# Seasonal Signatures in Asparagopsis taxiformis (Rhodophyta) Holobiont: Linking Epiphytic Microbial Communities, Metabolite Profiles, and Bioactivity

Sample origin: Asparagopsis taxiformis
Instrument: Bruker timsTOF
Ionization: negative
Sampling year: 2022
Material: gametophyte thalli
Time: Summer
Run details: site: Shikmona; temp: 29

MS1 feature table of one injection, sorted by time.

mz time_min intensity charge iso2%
694.5232 7.17 1.6e4 - -
690.5281 7.17 1.4e4 - -
325.1847 7.17 1.2e4 1 -
678.5117 7.17 1.2e4 - -
612.4968 7.17 9.3e3 - -
680.5094 7.17 9.0e3 - -
676.5125 7.17 8.1e3 - -
190.8811 7.17 7.4e3 - -
696.5170 7.17 7.2e3 - -
688.5311 7.17 7.0e3 - -
286.8208 7.17 6.3e3 - -
192.8790 7.17 6.3e3 - -
451.9229 7.20 1.9e4 - -
335.8391 7.20 1.1e4 - -
521.9648 7.20 1.1e4 - -
405.8810 7.20 9.1e3 - -
266.8183 7.20 6.5e3 - -
293.1779 7.23 6.9e3 - -
421.2268 7.25 3.9e4 1 -
292.8145 7.25 3.6e4 1 -
343.1918 7.25 2.7e4 1 -
214.8353 7.25 1.1e4 - -
218.8312 7.25 1.1e4 - -
290.8166 7.28 3.5e4 - -
420.6596 7.28 5.6e3 - -
418.6613 7.28 4.8e3 - -
216.8332 7.30 2.2e4 - -
164.9195 7.30 6.4e3 - -
166.9175 7.31 5.2e3 - -
604.6471 7.35 2.0e4 1 100
602.6494 7.35 1.1e4 - -
608.6435 7.35 1.1e4 - -
122.9677 7.37 5.2e3 - -
405.8814 7.41 6.6e3 - -
339.2007 7.42 1.2e4 1 -
523.9808 7.42 7.1e3 - -
453.9390 7.46 1.1e4 - -
335.8394 7.46 7.3e3 - -
213.1863 7.50 8.7e3 - -
696.5193 7.53 1.4e4 1 72
694.5215 7.53 1.2e4 1 -
632.6061 7.53 7.9e3 - -
634.6041 7.53 7.4e3 - -
536.6660 7.53 5.2e3 - -
540.6622 7.53 4.9e3 - -
538.6639 7.55 7.0e3 - -
345.2476 7.64 2.2e4 1 -
297.2440 7.64 6.8e3 - -
473.2832 7.66 1.7e4 1 -
393.2650 7.66 6.2e3 1 -
460.6717 7.69 1.1e4 - -
458.6738 7.69 8.7e3 - -
462.6695 7.69 7.0e3 - -
476.3421 7.69 5.8e3 1 -
299.2021 7.76 9.9e4 1 3
289.0103 7.80 2.4e4 1 -
239.2019 7.86 8.8e3 - -
233.1552 7.88 3.0e4 1 -
255.2335 7.90 5.4e4 1 -
590.6679 7.90 7.1e3 - -
592.6663 7.90 6.7e3 - -
227.2021 7.98 3.8e5 1 1
594.5645 7.98 9.2e3 - -
592.5663 7.98 7.8e3 - -
638.5141 8.02 5.9e4 1 69
636.5161 8.02 4.3e4 1 -
160.8433 8.02 1.8e4 - -
634.5180 8.02 1.7e4 - -
642.5104 8.02 1.6e4 - -
238.7540 8.02 1.1e4 - -
240.7522 8.02 1.1e4 - -
684.5025 8.02 9.3e3 - -
158.8453 8.02 8.8e3 - -
686.5004 8.02 8.5e3 - -
162.8413 8.02 8.4e3 - -
576.5982 8.02 6.1e3 - -
558.6046 8.02 5.9e3 - -
560.6031 8.02 5.8e3 - -
574.6004 8.02 5.2e3 - -
682.5047 8.02 4.9e3 - -
579.0505 8.04 3.4e4 1 62
577.0533 8.04 2.0e4 1 -
583.0453 8.04 8.7e3 - -
627.2972 8.06 6.2e3 - -
250.1454 8.10 6.7e3 - -
419.2841 8.21 1.2e4 1 -
451.2071 8.21 7.7e3 - -
487.1848 8.21 7.3e3 1 -
453.2056 8.21 6.5e3 1 -
513.2266 8.21 5.1e3 - -
489.1824 8.23 9.0e3 1 28
479.3054 8.25 1.5e4 1 10
345.2477 8.25 9.9e3 1 -
455.2614 8.25 5.9e3 1 59
205.1601 8.27 3.0e5 1 1
722.5710 8.27 8.5e3 - -
720.5735 8.27 7.5e3 - -
724.5692 8.27 6.4e3 - -
658.6583 8.27 5.4e3 - -
660.6558 8.27 5.1e3 - -
253.2179 8.31 1.8e5 1 -
281.2492 8.34 1.3e4 1 -
291.1971 8.36 2.4e4 - -
126.9052 8.39 5.4e5 - -
535.1700 8.39 3.1e4 1 32
499.1931 8.39 1.2e4 1 -
559.2148 8.39 1.1e4 1 -
172.9108 8.39 8.3e3 - -
545.1992 8.39 5.4e3 1 -
186.9267 8.39 5.4e3 - -
581.1180 8.39 5.0e3 - -
303.2333 8.44 9.2e3 1 -
241.2176 8.46 1.8e5 1 2
414.9065 8.50 2.1e4 - -
353.3065 8.53 2.8e4 1 -
768.9544 8.53 2.7e4 1 84
766.9579 8.53 1.4e4 - -
772.9494 8.53 1.0e4 - -
279.2333 8.55 8.1e4 1 -
301.2178 8.64 5.7e4 1 -
649.1276 8.66 5.1e3 - -
439.3072 8.69 1.3e4 1 -
690.2840 8.71 6.1e3 1 -
484.3058 8.71 5.3e3 - -
352.3227 8.75 1.7e4 - -
412.3435 8.75 1.7e4 1 -
351.2911 8.75 1.6e4 1 -
307.1958 8.75 5.8e3 - -
334.3125 8.75 4.9e3 - -
267.2334 8.78 4.3e4 1 -
669.4593 8.78 5.9e3 - -
428.3385 8.82 5.5e3 1 -
534.3030 8.82 5.4e3 - -
233.1915 8.85 8.2e3 - -
350.3069 8.85 5.0e3 1 -
427.0568 8.89 5.4e3 - -
255.2334 8.94 3.9e6 1 2
585.5290 8.94 4.2e4 1 12
323.2210 8.94 7.4e3 - -
561.4379 8.94 7.1e3 - -
337.2366 8.94 7.1e3 - -
295.2260 8.94 6.5e3 - -
729.6265 8.94 5.8e3 1 -
313.1924 8.94 5.2e3 - -
663.5053 8.94 5.1e3 1 -
345.0721 8.97 4.9e3 - -
228.8333 9.00 9.8e3 - -
355.3223 9.02 5.3e4 1 -
230.8314 9.02 5.3e3 - -
226.8351 9.02 5.1e3 - -
467.2320 9.05 5.2e3 1 -
303.2335 9.11 1.1e5 1 3
477.3588 9.11 8.0e3 - -
281.2491 9.14 9.6e5 1 2
655.4221 9.14 1.1e5 1 11
691.3984 9.14 2.8e4 1 38
611.5441 9.14 1.5e4 1 15
331.0570 9.14 1.2e4 - -
701.4262 9.14 6.0e3 - -
295.2647 9.18 1.6e4 1 -
409.2652 9.18 1.2e4 1 -
461.3626 9.21 8.7e3 - -
695.3121 9.27 6.5e5 1 9
681.2964 9.27 2.1e5 1 9
663.1435 9.27 2.2e4 - -
460.3470 9.27 1.9e4 - -
671.2683 9.27 1.7e4 - -
665.1412 9.27 1.4e4 - -
661.1466 9.27 1.3e4 - -
400.3256 9.27 6.9e3 - -
236.9166 9.27 6.5e3 - -
446.3315 9.27 6.3e3 - -
673.2659 9.27 6.0e3 - -
415.3069 9.33 2.9e4 1 -
401.2911 9.33 8.0e3 - -
307.2649 9.36 9.6e3 - -
407.2657 9.39 1.1e5 1 -
172.9107 9.39 1.3e4 - -
269.2490 9.43 2.7e5 1 2
443.2425 9.43 4.9e4 1 45
467.2870 9.43 3.4e4 1 12
453.2712 9.43 2.4e4 1 -
551.0974 9.43 1.3e4 - -
575.1419 9.43 1.1e4 - -
553.0953 9.43 9.4e3 - -
561.1260 9.43 7.0e3 - -
599.5447 9.43 6.0e3 1 -
549.0993 9.43 5.9e3 - -
573.1441 9.43 5.4e3 - -
658.2777 9.52 1.7e4 1 -
672.2929 9.52 1.2e4 - -
479.3747 9.52 9.6e3 - -
305.2489 9.52 9.3e3 - -
242.1767 9.55 2.0e4 - -
436.3436 9.61 7.3e3 - -
417.3423 9.61 5.7e3 1 -
157.1235 9.65 1.4e4 - -
295.2647 9.68 1.4e5 1 -
567.3909 9.68 1.2e4 1 -
423.4211 9.68 7.1e3 1 -
339.3274 9.71 1.5e5 1 3
223.0288 9.71 9.0e3 - -
265.1455 9.74 1.0e4 - -
523.3984 9.74 5.7e3 - -
369.3016 9.77 3.2e4 1 -
640.3037 9.77 1.0e4 1 -
476.2761 9.77 5.7e3 1 -
686.3092 9.80 1.3e5 1 6
700.3248 9.80 7.9e4 1 6
516.2886 9.80 1.3e4 1 -
416.3540 9.80 6.4e3 - -
676.2791 9.80 5.9e3 1 37
496.2827 9.80 5.3e3 1 -
658.2780 9.83 3.2e4 1 -
672.2937 9.83 2.3e4 1 -
365.3426 9.83 1.2e4 1 -
473.2828 9.87 5.1e4 1 -
667.4222 9.87 9.7e3 - -
575.4357 9.87 5.3e3 - -
283.2647 9.90 1.6e6 1 2
613.5602 9.90 4.0e4 1 12
417.3228 9.90 1.7e4 - -
757.6570 9.90 7.2e3 1 -
383.3533 9.96 1.3e4 - -
441.2630 9.96 5.5e3 1 -
309.2805 10.02 4.0e4 1 -
367.3585 10.12 4.3e4 1 6
507.4056 10.15 1.5e4 - -
405.2866 10.15 9.5e3 - -
585.1986 10.15 9.1e3 - -
124.9245 10.15 5.0e3 - -
451.2936 10.18 1.3e4 1 -
546.4169 10.27 2.9e4 - -
311.2963 10.27 2.7e4 - -
547.4216 10.27 1.8e4 1 -
389.3096 10.30 2.3e5 1 -
375.2940 10.30 9.4e4 1 7
112.9858 10.34 2.3e4 - -
697.4076 10.34 7.7e3 - -
407.3534 10.34 6.7e3 - -
391.3113 10.40 1.5e4 1 -
297.2804 10.43 3.5e4 1 -
655.4226 10.43 9.4e3 1 -
496.4013 10.46 9.4e3 - -
510.4171 10.46 8.6e3 - -
491.3745 10.46 5.5e3 - -
336.3272 10.46 5.3e3 - -
519.3911 10.52 3.2e5 1 13
682.3334 10.52 6.8e3 1 -
329.2887 10.56 1.1e5 1 7
668.3182 10.56 1.0e4 1 -
663.4883 10.56 7.7e3 - -
837.5740 10.56 5.8e3 1 -
727.4185 10.62 6.2e3 - -
326.2708 10.68 1.1e4 1 -
619.4838 10.71 2.2e4 - -
850.5065 10.71 5.3e3 1 -
512.3621 10.74 2.0e4 - -
162.9827 10.74 1.0e4 - -
711.4230 10.74 6.9e3 - -
196.9021 10.74 5.9e3 - -
864.5214 10.74 5.8e3 - -
509.3623 10.78 1.3e5 1 -
713.4385 10.78 5.4e4 1 12
587.3398 10.78 2.2e4 1 50
653.4593 10.78 1.8e4 1 51
705.5913 10.78 9.0e3 - -
611.3300 10.78 7.6e3 1 32
598.2757 10.81 1.7e4 1 -
623.4526 10.81 1.7e4 1 -
721.4996 10.81 5.6e3 1 95
718.3152 10.84 1.2e6 1 6
704.2997 10.84 5.9e5 1 5
312.2913 10.84 3.1e5 1 3
677.5500 10.84 2.4e5 1 49
694.2710 10.84 1.5e5 1 36
641.5735 10.84 1.2e5 1 19
336.3277 10.84 9.9e4 1 -
635.4534 10.84 7.2e4 1 9
305.1979 10.84 6.7e4 1 9
449.2948 10.84 5.9e4 - -
423.0277 10.84 5.8e4 1 -
621.4377 10.84 5.6e4 1 -
611.4090 10.84 2.5e4 1 38
396.3486 10.84 2.1e4 1 -
409.0122 10.84 1.3e4 1 -
658.2921 10.84 9.0e3 1 -
578.2692 10.84 6.7e3 1 -
840.4784 10.84 6.6e3 1 45
804.5011 10.84 6.3e3 1 -
638.2879 10.84 5.4e3 - -
172.9581 10.84 5.0e3 - -
821.6463 10.84 5.0e3 1 69
533.4067 10.87 2.3e5 1 13
617.4827 10.87 1.0e5 1 -
511.3601 10.87 5.6e4 - -
533.3525 10.87 5.2e4 1 19
239.0780 10.87 4.0e4 1 13
513.3607 10.87 6.4e3 1 -
815.5887 10.87 6.4e3 1 -
701.5944 10.90 4.6e5 1 20
473.3855 10.90 3.3e5 1 11
654.3032 10.90 3.0e4 1 -
785.6699 10.90 2.9e4 1 31
593.3743 10.90 2.7e4 1 22
484.3063 10.90 1.9e4 1 -
551.3632 10.90 1.8e4 1 -
365.1646 10.90 1.6e4 - -
787.5573 10.90 1.0e4 1 15
417.3410 10.90 8.3e3 - -
729.6258 10.90 7.8e3 1 23
773.5420 10.90 7.2e3 1 22
194.9062 10.90 6.6e3 - -
509.2618 10.90 5.5e3 - -
731.4505 10.90 4.9e3 1 -
462.3593 10.93 1.3e4 - -
677.4494 10.93 8.5e3 - -
505.3901 10.93 5.1e3 - -
835.5583 10.96 1.1e4 1 -
161.1005 10.96 8.2e3 - -
821.5427 10.96 7.7e3 1 -
549.3837 10.96 5.1e3 - -
450.2966 10.99 2.3e4 - -
648.3123 10.99 9.5e3 1 -
662.3274 10.99 8.7e3 1 -
668.3184 10.99 7.1e3 - -
655.4224 10.99 6.5e3 - -
975.6193 10.99 5.7e3 - -
715.4197 10.99 5.6e3 1 -
581.3586 10.99 5.2e3 - -
915.5987 11.02 2.4e5 1 21
961.6039 11.02 4.6e4 1 21
951.5755 11.02 4.3e4 1 45
493.3902 11.02 4.1e4 1 -
579.3581 11.02 2.6e4 - -
479.3749 11.02 1.2e4 1 -
1033.5337 11.02 9.4e3 1 -
913.5830 11.02 9.2e3 - -
678.4516 11.02 5.1e3 1 -
311.2960 11.06 8.3e4 - -
391.3582 11.06 6.3e3 1 -
687.5788 11.08 5.0e5 1 20
117.9288 11.08 1.3e5 - -
114.9342 11.08 5.6e4 - -
118.9270 11.08 3.2e4 1 -
715.6099 11.08 1.2e4 1 -
380.7145 11.08 1.1e4 - -
100.9264 11.08 8.4e3 - -
831.6754 11.08 8.1e3 - -
620.4844 11.08 7.7e3 - -
759.5094 11.08 6.3e3 1 -
116.9286 11.11 1.1e6 - -
337.3116 11.11 4.9e4 1 -
100.9337 11.11 3.3e4 - -
130.9442 11.11 1.7e4 - -
580.3601 11.11 1.1e4 - -
158.9393 11.11 8.7e3 - -
680.6199 11.11 5.0e3 1 -
529.4629 11.14 9.2e4 1 8
353.3429 11.14 8.3e4 1 4
115.9208 11.14 6.4e3 - -
723.4550 11.14 5.4e3 - -
623.4530 11.17 2.3e4 1 9
434.3089 11.17 1.8e4 1 -
832.6777 11.17 5.2e3 1 -
364.3221 11.19 1.1e4 1 -
460.3437 11.26 1.9e4 1 -
282.2808 11.28 3.2e4 1 -
672.2736 11.28 7.7e3 1 -
686.3089 11.31 1.9e5 1 6
700.3246 11.31 9.5e4 1 6
676.2792 11.31 1.2e4 1 37
516.2884 11.31 7.4e3 1 -
640.3024 11.31 6.2e3 1 -
497.3402 11.42 1.5e4 1 34
483.3246 11.42 7.8e3 1 33
196.9022 11.55 8.2e3 - -
236.9164 11.57 1.3e4 - -
198.8976 11.57 1.2e4 - -
238.9124 11.57 9.0e3 - -
118.9247 11.66 4.6e4 - -
216.8541 11.66 1.6e4 - -
201.8933 11.66 6.9e3 - -
200.8933 11.68 3.9e4 - -
122.9697 11.68 2.6e4 - -
119.9245 11.68 5.3e3 - -
278.8717 11.70 1.3e4 - -
277.8750 11.70 1.0e4 - -
178.9453 11.70 6.5e3 - -
276.8752 11.73 4.8e4 - -
136.8920 11.73 4.3e4 - -
256.8470 11.73 6.8e3 - -
180.9413 11.73 5.3e3 - -
134.8948 11.75 1.1e5 - -
135.8950 11.75 1.4e4 - -
226.8307 11.77 1.3e4 - -
132.9003 11.77 6.4e3 - -
137.8920 11.78 5.1e3 - -
352.8612 11.93 4.9e3 - -
178.9032 11.98 5.8e3 - -
